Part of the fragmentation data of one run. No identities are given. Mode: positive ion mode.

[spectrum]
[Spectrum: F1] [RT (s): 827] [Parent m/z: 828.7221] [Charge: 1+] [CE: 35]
• 386.378|1000
• 828.720|966
• 443.351|224
• 369.351|31

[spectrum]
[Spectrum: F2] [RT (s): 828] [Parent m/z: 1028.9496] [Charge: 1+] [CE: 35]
• 149.132|1000
• 109.101|945
• 135.117|768
• 309.697|669
• 572.414|660
• 965.308|660
• 123.117|640
• 121.101|638
• 448.162|622
• 451.014|621
• 887.926|612
• 277.021|608
• 163.148|581
• 175.148|568
• 277.051|561
• 161.132|533
• 122.104|467
• 119.085|451
• 120.088|441
• 107.085|413
• 141.136|396
• 136.142|378

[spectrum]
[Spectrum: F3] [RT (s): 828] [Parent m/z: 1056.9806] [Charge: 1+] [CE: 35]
• 631.530|1000
• 707.168|948
• 865.681|910
• 489.376|880
• 272.190|870
• 206.176|842
• 341.728|837
• 604.833|826
• 387.251|805
• 195.817|730
• 166.995|728
• 129.833|601

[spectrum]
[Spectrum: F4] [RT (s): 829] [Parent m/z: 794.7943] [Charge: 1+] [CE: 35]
• 550.527|1000
• 549.523|492
• 529.071|79
• 506.877|69
• 357.871|60
• 195.124|57
• 289.109|54
• 179.971|50
• 169.803|50
• 166.815|48
• 160.088|48
• 102.994|46
• 126.162|43
• 93.982|31
• 88.924|30

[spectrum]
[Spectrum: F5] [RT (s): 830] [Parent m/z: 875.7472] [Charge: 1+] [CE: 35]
• 165.091|1000
• 430.376|346
• 429.372|319
• 166.094|205
• 205.122|49
• 163.111|31

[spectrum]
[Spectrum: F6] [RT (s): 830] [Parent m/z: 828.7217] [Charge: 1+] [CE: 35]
• 828.721|1000
• 386.378|986
• 443.352|216

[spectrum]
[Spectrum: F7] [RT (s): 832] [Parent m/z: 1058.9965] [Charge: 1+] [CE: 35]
• 123.116|1000
• 109.101|880
• 542.428|722
• 647.515|640
• 147.116|630
• 328.776|614
• 210.126|613
• 177.155|577
• 121.101|504
• 149.146|479
• 112.100|413

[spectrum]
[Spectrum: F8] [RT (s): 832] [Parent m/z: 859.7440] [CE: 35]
• 430.375|1000
• 431.378|565
• 429.372|454
• 165.090|418
• 166.094|169
• 205.845|77
• 209.041|72
• 176.213|71
• 294.848|70

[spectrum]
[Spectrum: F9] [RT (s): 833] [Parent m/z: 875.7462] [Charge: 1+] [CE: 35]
• 165.091|1000
• 429.372|364
• 430.376|357
• 166.094|195
• 205.122|51
• 163.111|43
• 605.549|43

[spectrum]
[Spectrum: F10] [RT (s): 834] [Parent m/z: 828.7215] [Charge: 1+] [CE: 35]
• 828.721|1000
• 386.379|985
• 443.352|236
• 395.250|43
• 386.350|42
• 386.407|39
• 586.921|39
• 324.823|37
• 537.022|36
• 770.849|36
• 135.116|30

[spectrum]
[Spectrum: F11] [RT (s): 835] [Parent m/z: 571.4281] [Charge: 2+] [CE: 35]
• 173.464|1000
• 573.363|308
• 133.085|285
• 173.454|225
• 555.434|214
• 371.228|107
• 177.112|104
• 373.232|82
• 601.434|81
• 134.089|74
• 310.096|74
• 515.744|71
• 754.727|70
• 268.646|68
• 622.690|66
• 203.660|66
• 308.809|65
• 221.138|64
• 338.595|63
• 232.692|62
• 321.686|61
• 190.341|56

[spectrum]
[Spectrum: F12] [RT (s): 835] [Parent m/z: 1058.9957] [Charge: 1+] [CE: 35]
• 107.085|1000
• 121.101|995
• 381.251|942
• 644.195|937
• 204.259|912
• 413.409|897
• 125.943|729
• 171.088|697
• 109.101|637
• 129.118|630
• 106.939|539

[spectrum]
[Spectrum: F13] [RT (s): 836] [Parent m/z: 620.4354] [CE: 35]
• 89.059|1000
• 620.439|929
• 133.086|639
• 603.409|576
• 277.216|403
• 121.065|354
• 239.149|351
• 227.200|288
• 233.189|275
• 491.285|239
• 428.362|209
• 436.219|203
• 134.140|183
• 486.349|178
• 93.992|175
• 282.276|167

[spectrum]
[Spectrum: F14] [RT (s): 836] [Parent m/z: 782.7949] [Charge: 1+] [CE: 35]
• 537.523|1000
• 509.492|202
• 765.710|94
• 523.510|64
• 537.570|56
• 327.290|50
• 265.906|43
• 291.815|41
• 665.676|39
• 467.486|38
• 380.653|37
• 354.251|34

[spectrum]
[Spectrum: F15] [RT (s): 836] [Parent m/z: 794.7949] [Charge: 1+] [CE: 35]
• 549.524|1000
• 537.524|639
• 535.507|591
• 523.509|283
• 662.792|172
• 171.075|168
• 147.187|158
• 142.087|149
• 208.058|148
• 143.930|143
• 205.064|133
• 102.869|103
• 122.041|94

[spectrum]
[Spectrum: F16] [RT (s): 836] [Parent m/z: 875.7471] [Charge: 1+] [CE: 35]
• 165.091|1000
• 429.373|616
• 205.122|54

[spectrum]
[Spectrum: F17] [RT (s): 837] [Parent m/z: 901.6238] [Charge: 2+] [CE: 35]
• 603.533|1000
• 173.463|856
• 147.357|400
• 631.565|346
• 147.377|181
• 147.368|162
• 934.918|157
• 363.523|139
• 329.154|134
• 1422.585|132
• 450.214|132
• 649.441|132
• 147.346|125
• 274.553|125
• 630.402|121
• 541.818|119
• 149.097|112
• 194.481|110
• 158.218|105
• 147.386|89
• 147.339|84

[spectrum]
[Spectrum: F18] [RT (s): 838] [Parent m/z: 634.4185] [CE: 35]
• 87.038|1000
• 120.129|961
• 77.096|945
• 397.472|937
• 387.450|917
• 163.059|911
• 517.396|908
• 321.399|865

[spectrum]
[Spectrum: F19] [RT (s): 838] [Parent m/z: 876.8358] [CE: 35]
• 165.091|1000
• 429.373|283
• 430.377|252
• 166.094|229
• 577.520|104
• 605.550|67
• 603.535|56
• 205.122|40

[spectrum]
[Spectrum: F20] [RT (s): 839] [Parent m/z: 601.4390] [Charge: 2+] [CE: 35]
• 173.464|1000
• 133.086|345
• 173.454|243
• 177.112|207
• 417.259|141
• 465.326|109
• 416.256|109
• 315.671|100
• 946.383|100
• 733.401|99
• 646.170|99
• 283.499|98
• 219.122|95
• 766.871|95
• 1133.631|94
• 941.895|90
• 344.466|81
• 150.606|78
• 114.077|75
• 153.454|74
• 150.081|73
• 163.034|72

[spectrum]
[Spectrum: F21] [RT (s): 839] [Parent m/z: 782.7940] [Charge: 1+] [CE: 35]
• 537.523|1000
• 509.492|188
• 523.508|159
• 765.711|109
• 509.452|65
• 642.200|64
• 552.322|63
• 461.132|60
• 300.315|58
• 368.113|54
• 85.101|54
• 144.912|53
• 212.239|52

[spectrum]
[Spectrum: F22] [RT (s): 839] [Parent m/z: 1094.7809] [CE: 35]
• 1094.780|1000
• 167.052|59
• 1021.212|48
• 549.812|45
• 1026.467|42
• 576.308|41
• 293.686|40
• 504.831|38
• 252.983|38
• 493.987|37
• 295.036|36
• 431.875|36
• 191.806|31
• 209.239|30
• 139.052|26

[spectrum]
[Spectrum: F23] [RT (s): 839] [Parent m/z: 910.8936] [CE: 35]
• 665.622|1000
• 637.590|869
• 721.684|238
• 165.090|170
• 875.856|89
• 581.529|60
• 189.091|42
• 95.085|40
• 191.106|39
• 109.101|38
• 245.964|34
• 498.043|33
• 594.551|33
• 276.302|31
• 149.132|31

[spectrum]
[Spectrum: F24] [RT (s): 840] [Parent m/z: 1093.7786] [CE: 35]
• 1093.779|1000
• 167.052|103
• 739.995|35
• 383.144|34
• 341.400|34
• 361.961|30
• 294.348|30
• 183.048|29
• 374.169|28
• 510.151|26
• 246.935|24
• 164.972|22
• 140.077|21

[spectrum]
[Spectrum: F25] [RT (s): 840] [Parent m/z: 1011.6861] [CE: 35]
• 834.682|1000
• 563.010|908
• 993.925|765
• 247.060|746
• 157.155|695
• 229.752|684
• 223.256|657
• 148.060|603
• 118.068|577
• 147.099|571
• 133.086|546

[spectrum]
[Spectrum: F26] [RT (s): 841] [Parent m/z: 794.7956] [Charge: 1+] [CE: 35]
• 535.508|1000
• 549.524|912
• 537.522|691
• 346.675|380
• 475.804|363
• 199.024|335
• 192.931|282
• 136.940|278
• 122.880|244

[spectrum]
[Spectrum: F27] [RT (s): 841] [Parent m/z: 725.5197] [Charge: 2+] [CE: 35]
• 173.464|1000
• 173.455|350
• 133.086|190
• 727.689|125
• 177.112|116
• 228.353|112
• 965.143|102
• 456.964|99
• 160.728|96
• 411.539|95
• 406.539|93
• 240.667|91
• 198.770|91
• 247.274|89
• 363.973|89
• 248.639|82
• 161.393|80
• 226.483|79
• 264.944|77
• 135.232|66
• 125.448|64
• 127.016|64

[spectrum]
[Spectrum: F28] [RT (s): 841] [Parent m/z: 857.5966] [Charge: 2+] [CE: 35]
• 173.459|1000
• 859.842|661
• 824.825|371
• 778.823|188
• 392.956|143
• 290.486|143
• 1039.381|137
• 587.949|134
• 1661.559|134
• 1595.566|134
• 688.410|132
• 806.818|129
• 902.504|128
• 395.570|126
• 429.370|125
• 223.548|121
• 323.680|121
• 479.253|118
• 430.375|116
• 710.427|114
• 272.070|114
• 518.681|113

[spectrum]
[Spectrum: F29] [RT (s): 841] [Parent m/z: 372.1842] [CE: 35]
• 372.184|1000
• 106.065|194
• 89.060|187
• 283.261|116
• 189.115|98
• 212.823|95
• 251.802|94
• 114.967|93
• 327.199|89

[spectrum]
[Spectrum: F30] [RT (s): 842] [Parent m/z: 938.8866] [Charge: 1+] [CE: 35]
• 665.624|1000
• 637.595|943
• 140.963|846
• 313.767|740
• 531.923|697
• 136.963|676
• 144.909|589
• 95.962|369

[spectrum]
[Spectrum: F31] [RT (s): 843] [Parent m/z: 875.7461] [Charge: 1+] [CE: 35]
• 165.091|1000
• 429.372|425
• 205.122|49

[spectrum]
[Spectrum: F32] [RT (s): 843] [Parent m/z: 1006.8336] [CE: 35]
• 187.075|1000
• 161.132|703
• 121.101|661
• 107.085|602
• 793.148|494
• 163.148|490
• 253.122|465
• 135.116|462
• 841.181|461
• 149.132|455
• 175.953|423
• 175.148|413
• 168.835|392
• 173.132|356
• 109.101|350

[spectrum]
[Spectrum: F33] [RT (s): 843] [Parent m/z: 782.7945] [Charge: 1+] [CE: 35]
• 537.524|1000
• 523.508|969
• 413.380|96
• 452.023|94
• 610.727|91
• 186.880|87
• 146.857|84
• 95.085|82
• 150.815|69
• 119.915|60
• 92.912|43

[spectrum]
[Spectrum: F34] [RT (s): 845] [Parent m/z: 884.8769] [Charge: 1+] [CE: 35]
• 849.843|1000
• 803.823|907
• 749.127|890
• 805.835|883
• 251.213|776
• 109.101|745
• 295.832|726
• 194.771|725
• 95.085|696
• 227.287|585
• 112.973|458
• 97.101|440
• 115.936|425
• 95.024|386
• 95.998|376

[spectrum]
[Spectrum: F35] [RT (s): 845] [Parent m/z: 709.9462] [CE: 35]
• 664.461|1000
• 496.273|798
• 608.399|493
• 440.210|454
• 552.335|432
• 495.270|401
• 89.060|272
• 439.206|266
• 384.146|198
• 383.143|191
• 133.086|187
• 227.202|167
• 551.331|166
• 665.466|160
• 327.079|155
• 607.393|103
• 87.045|93
• 233.736|86
• 476.132|86
• 645.689|77
• 375.955|77
• 81.063|72

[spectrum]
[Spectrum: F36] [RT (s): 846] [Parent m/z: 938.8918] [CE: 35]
• 559.664|1000
• 337.990|960
• 265.200|917
• 498.978|880
• 394.681|794
• 351.902|787
• 161.851|671
• 172.996|631
• 140.049|628
• 97.956|440

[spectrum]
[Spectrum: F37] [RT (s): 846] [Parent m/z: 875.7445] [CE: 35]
• 165.091|1000
• 429.372|464
• 256.747|103
• 256.763|92
• 139.009|85
• 158.810|84
• 156.021|69

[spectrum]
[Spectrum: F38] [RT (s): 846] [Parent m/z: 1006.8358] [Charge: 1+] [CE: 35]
• 187.075|1000
• 109.101|589
• 239.800|469
• 147.117|453
• 175.148|451
• 343.063|430
• 135.117|377
• 107.085|376
• 553.696|353
• 143.085|316
• 121.101|311
• 103.896|277

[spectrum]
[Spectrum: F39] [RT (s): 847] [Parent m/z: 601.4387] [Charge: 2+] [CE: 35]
• 173.460|1000
• 133.085|229
• 173.468|133
• 417.258|119
• 997.421|84
• 585.447|79
• 177.112|76
• 313.732|76
• 226.596|75
• 283.386|74
• 802.958|73
• 170.467|61
• 113.580|44

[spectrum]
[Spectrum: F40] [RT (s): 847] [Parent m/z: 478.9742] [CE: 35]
• 89.059|1000
• 71.085|922
• 147.027|678
• 391.762|671
• 83.079|587

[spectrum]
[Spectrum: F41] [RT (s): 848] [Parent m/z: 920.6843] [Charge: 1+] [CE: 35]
• 133.086|1000
• 650.617|917
• 636.602|889
• 575.343|833
• 680.344|769
• 177.112|622
• 134.973|478
• 118.909|439

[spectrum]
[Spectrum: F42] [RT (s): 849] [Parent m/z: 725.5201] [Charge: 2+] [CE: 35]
• 133.085|1000
• 173.463|851
• 177.112|591
• 725.519|488
• 147.361|451
• 221.138|273
• 147.351|235
• 147.342|186
• 365.439|182
• 353.217|178
• 1239.864|178
• 147.371|162
• 288.352|160
• 781.438|158
• 357.820|155
• 243.151|153
• 904.079|148
• 1320.403|144
• 263.401|136
• 309.189|134
• 317.081|129
• 160.476|126

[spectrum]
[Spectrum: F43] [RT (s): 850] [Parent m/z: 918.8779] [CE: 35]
• 740.568|1000
• 635.986|985
• 262.818|851
• 169.953|759
• 161.923|744

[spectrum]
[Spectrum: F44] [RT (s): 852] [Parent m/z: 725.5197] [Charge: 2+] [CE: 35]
• 173.458|1000
• 173.467|376
• 727.683|271
• 133.086|154
• 1054.002|136
• 332.680|122
• 513.527|111
• 177.111|106
• 970.560|105
• 241.252|96
• 259.170|95
• 166.469|94
• 184.847|93
• 212.685|92
• 224.302|92
• 199.125|92
• 207.247|91
• 189.158|88
• 179.123|82
• 140.771|72

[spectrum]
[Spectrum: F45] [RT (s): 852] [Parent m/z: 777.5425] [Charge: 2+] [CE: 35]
• 173.465|1000
• 173.456|752
• 523.490|594
• 495.458|244
• 779.708|226
• 444.424|146
• 724.300|130
• 411.513|127
• 149.552|126
• 751.440|125
• 243.476|125
• 836.485|123
• 342.040|122
• 322.744|114
• 218.682|108
• 156.657|100
• 194.013|98
• 136.785|98

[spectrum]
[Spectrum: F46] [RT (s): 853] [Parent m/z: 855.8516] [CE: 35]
• 837.834|1000
• 819.825|961
• 797.711|798
• 435.172|709
• 722.229|701
• 554.983|670
• 607.832|665
• 409.377|613
• 547.621|603
• 418.285|580
• 244.974|557
• 399.396|547
• 288.724|547
• 154.059|495
• 97.101|488
• 95.085|484
• 127.047|443
• 126.920|396
• 107.144|352
• 90.929|337
• 91.971|308

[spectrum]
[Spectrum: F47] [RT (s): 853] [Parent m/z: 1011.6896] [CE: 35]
• 133.085|1000
• 723.250|986
• 945.140|982
• 310.837|945
• 230.281|858
• 453.949|800
• 142.914|752
• 217.222|738
• 100.122|425

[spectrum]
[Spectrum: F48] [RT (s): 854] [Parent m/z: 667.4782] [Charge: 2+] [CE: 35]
• 173.458|1000
• 133.085|672
• 173.467|244
• 311.294|226
• 902.968|178
• 164.422|178
• 177.112|167
• 295.356|165
• 239.015|162
• 373.871|148
• 186.228|145
• 207.549|143
• 192.795|141
• 185.060|140
• 178.624|137
• 172.097|135
• 131.060|129
• 153.406|124
• 143.213|124
• 136.600|118
• 125.300|116
• 147.179|116

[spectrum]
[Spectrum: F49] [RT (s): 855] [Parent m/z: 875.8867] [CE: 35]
• 429.375|1000
• 165.090|738
• 822.835|672
• 673.508|652
• 645.776|631
• 208.916|616
• 208.999|613
• 578.907|607
• 510.429|580
• 157.848|566
• 290.701|555
• 194.947|526
• 145.028|517
• 142.015|500
• 135.117|461
• 161.047|447
• 122.139|446
• 134.823|425
• 117.859|394
• 97.101|359

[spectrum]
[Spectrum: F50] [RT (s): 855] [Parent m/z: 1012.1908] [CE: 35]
• 465.230|1000
• 916.988|951
• 821.519|939
• 241.876|915
• 763.845|884
• 352.399|863
• 190.825|749
• 138.876|708
• 121.831|685

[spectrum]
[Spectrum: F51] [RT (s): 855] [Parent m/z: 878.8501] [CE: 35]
• 133.085|1000
• 861.609|625
• 177.112|359
• 579.574|353
• 579.526|281
• 392.800|255
• 605.590|250
• 458.106|242
• 563.538|232
• 572.648|229
• 149.831|187
• 119.914|146
• 136.060|143
• 91.873|125

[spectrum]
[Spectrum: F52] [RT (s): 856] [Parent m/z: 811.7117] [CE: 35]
• 811.714|1000
• 794.688|69
• 783.722|46
• 374.011|36
• 786.499|31
• 648.686|28
• 509.359|27
• 689.799|27
• 399.032|27
• 254.223|27
• 538.490|26
• 109.101|26
• 592.720|25
• 335.668|25
• 246.083|25
• 483.889|24
• 211.026|23
• 237.908|22
• 208.761|22
• 179.012|21
• 163.017|19
• 143.961|19

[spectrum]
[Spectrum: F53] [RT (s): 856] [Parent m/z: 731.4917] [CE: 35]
• 89.060|1000
• 133.086|840
• 358.327|711
• 191.949|609
• 693.478|594
• 636.599|584
• 415.444|579
• 82.875|532

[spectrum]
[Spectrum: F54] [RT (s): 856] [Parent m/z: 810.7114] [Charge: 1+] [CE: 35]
• 810.710|1000
• 793.684|68
• 537.486|48
• 782.719|37
• 551.500|25
• 90.081|24
• 90.078|16
• 285.963|15
• 294.017|14
• 454.042|14
• 203.984|13
• 228.089|12
• 182.900|11
• 102.926|9
• 123.901|9

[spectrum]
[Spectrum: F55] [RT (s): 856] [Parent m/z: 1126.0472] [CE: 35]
• 133.085|1000
• 515.719|906
• 674.842|902
• 333.784|849
• 374.207|830
• 121.101|576
• 107.136|491
• 105.069|483

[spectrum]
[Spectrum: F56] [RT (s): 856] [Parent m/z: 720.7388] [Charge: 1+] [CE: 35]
• 720.737|1000
• 658.755|26
• 180.975|24
• 272.951|24
• 95.085|22
• 604.218|21
• 209.852|20

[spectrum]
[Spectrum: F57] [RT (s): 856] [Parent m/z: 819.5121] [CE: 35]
• 794.922|1000
• 740.777|948
• 202.088|907
• 791.633|845
• 260.186|821
• 133.086|768
• 198.896|667
• 147.863|663
• 148.150|593
• 153.014|584
• 89.059|527
• 93.935|442

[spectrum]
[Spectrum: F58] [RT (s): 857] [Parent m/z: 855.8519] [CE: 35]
• 837.847|1000
• 441.456|820
• 450.322|788
• 536.382|763
• 187.025|735
• 138.928|686
• 97.101|591
• 125.840|571
• 95.085|531
• 96.090|417

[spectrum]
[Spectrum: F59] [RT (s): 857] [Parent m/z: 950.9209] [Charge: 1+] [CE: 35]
• 915.887|1000
• 893.668|595
• 900.555|507
• 555.567|500
• 435.693|494
• 168.825|479
• 690.839|471
• 561.778|469
• 333.013|462
• 142.971|446
• 255.913|400
• 125.087|338
• 95.085|322
• 97.101|279
• 99.904|260

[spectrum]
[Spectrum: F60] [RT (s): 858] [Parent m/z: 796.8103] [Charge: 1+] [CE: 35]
• 552.542|1000
• 551.540|375
• 538.528|228
• 524.512|179
• 89.059|171
• 523.508|159
• 649.255|156
• 221.139|154
• 518.244|152
• 349.743|149
• 384.333|142
• 735.669|140
• 201.794|138
• 227.201|135
• 189.828|130
• 320.719|129
• 115.074|102
• 117.999|96

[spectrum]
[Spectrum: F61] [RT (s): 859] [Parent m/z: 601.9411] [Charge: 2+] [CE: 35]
• 173.460|1000
• 133.086|366
• 177.112|127
• 417.257|122
• 585.443|114
• 369.545|94
• 228.516|94
• 415.251|91
• 671.674|86
• 164.027|80
• 402.339|76
• 165.713|72
• 148.276|66
• 134.811|62
• 133.470|59
• 118.894|53
• 120.464|50

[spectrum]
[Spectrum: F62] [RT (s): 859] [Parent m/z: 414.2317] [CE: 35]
• 414.231|1000
• 121.064|178
• 271.153|145
• 106.065|139
• 95.863|122
• 412.266|113
• 113.096|109
• 133.970|106
• 69.052|100

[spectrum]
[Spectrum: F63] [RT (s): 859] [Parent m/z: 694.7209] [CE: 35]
• 694.721|1000
• 128.839|20
• 635.100|19
• 533.797|17

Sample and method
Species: Homo sapiens
Acquired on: Obitrap ID-X Tribrid
Decomposition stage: Skeletonised
Method: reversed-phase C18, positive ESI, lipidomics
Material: tibial bone
Clinical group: deceased body donor
Time: 219 days post-mortem
Title: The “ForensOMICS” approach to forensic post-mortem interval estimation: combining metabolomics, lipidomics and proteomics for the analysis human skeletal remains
